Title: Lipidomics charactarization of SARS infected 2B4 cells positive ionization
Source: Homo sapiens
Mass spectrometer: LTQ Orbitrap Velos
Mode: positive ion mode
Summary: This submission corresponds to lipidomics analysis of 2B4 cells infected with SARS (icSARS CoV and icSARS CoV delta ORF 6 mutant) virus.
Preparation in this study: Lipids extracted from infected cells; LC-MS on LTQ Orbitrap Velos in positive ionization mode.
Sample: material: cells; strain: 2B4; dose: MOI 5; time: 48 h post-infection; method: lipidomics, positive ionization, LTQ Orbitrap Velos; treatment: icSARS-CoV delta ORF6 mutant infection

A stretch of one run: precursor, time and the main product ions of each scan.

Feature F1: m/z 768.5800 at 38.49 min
pico 184.0009 intens. 100; pico 184.9891 intens. 28; pico 627.5413 intens. 23; pico 185.9892 intens. 10; pico 625.5765 intens. 3

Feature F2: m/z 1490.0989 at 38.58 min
pico 758.5966 intens. 100; pico 732.5862 intens. 96; pico 772.6287 intens. 14; pico 746.5835 intens. 13; pico 941.6895 intens. 6; pico 915.6038 intens. 6; pico 1431.1395 intens. 5

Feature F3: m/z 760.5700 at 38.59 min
pico 184.0295 intens. 100; pico 185.0281 intens. 26; pico 186.0007 intens. 11

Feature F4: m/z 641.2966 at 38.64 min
pico 624.2420 intens. 100; pico 267.2368 intens. 64; pico 339.9708 intens. 20

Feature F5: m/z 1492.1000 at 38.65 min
pico 759.6051 intens. 100; pico 733.5844 intens. 93; pico 760.6031 intens. 67; pico 732.5864 intens. 59; pico 758.5980 intens. 58; pico 734.5802 intens. 51; pico 773.6067 intens. 16; pico 747.6121 intens. 14; pico 1433.0685 intens. 14; pico 748.6876 intens. 7; pico 916.6974 intens. 7; pico 774.6816 intens. 7; pico 746.6404 intens. 7; pico 772.6974 intens. 7; pico 942.7450 intens. 5; pico 943.6277 intens. 5; pico 917.6929 intens. 4

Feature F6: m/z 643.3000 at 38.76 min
pico 626.1649 intens. 100; pico 267.2326 intens. 40; pico 268.2449 intens. 11; pico 269.2674 intens. 11; pico 342.1273 intens. 11; pico 340.0288 intens. 6; pico 341.0175 intens. 3

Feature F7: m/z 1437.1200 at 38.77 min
pico 732.5505 intens. 100; pico 915.6210 intens. 86; pico 705.5959 intens. 66; pico 746.6791 intens. 9; pico 733.5940 intens. 7; pico 704.6097 intens. 7; pico 916.5664 intens. 7; pico 917.6154 intens. 4; pico 719.6521 intens. 3

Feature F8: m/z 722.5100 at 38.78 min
pico 364.2617 intens. 100; pico 359.2573 intens. 29; pico 704.5467 intens. 17; pico 362.2275 intens. 12; pico 184.0370 intens. 7; pico 598.5369 intens. 3; pico 361.2478 intens. 3

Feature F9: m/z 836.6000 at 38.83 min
pico 184.0157 intens. 100; pico 185.0131 intens. 18; pico 651.5661 intens. 10; pico 186.0234 intens. 4

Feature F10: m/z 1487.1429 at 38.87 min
pico 782.6088 intens. 100; pico 965.6729 intens. 94; pico 705.6118 intens. 58; pico 796.6276 intens. 11; pico 967.6760 intens. 7; pico 783.5919 intens. 6; pico 784.5924 intens. 6; pico 719.5753 intens. 4; pico 966.6592 intens. 4; pico 703.6026 intens. 3

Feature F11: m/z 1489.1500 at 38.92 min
pico 784.6637 intens. 100; pico 967.7690 intens. 92; pico 705.6530 intens. 52; pico 783.6593 intens. 51; pico 966.6737 intens. 36; pico 782.6789 intens. 31; pico 706.6204 intens. 31; pico 965.6647 intens. 14; pico 707.6972 intens. 14; pico 785.6588 intens. 12; pico 731.6442 intens. 11; pico 797.7703 intens. 7; pico 730.7317 intens. 7; pico 798.7024 intens. 6; pico 759.7955 intens. 6; pico 969.7725 intens. 5; pico 687.6633 intens. 4; pico 721.8057 intens. 4

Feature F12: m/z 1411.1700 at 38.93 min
pico 706.5807 intens. 100; pico 705.6123 intens. 98; pico 889.6562 intens. 74; pico 888.6848 intens. 39; pico 720.6005 intens. 5; pico 707.5284 intens. 4; pico 719.6196 intens. 4
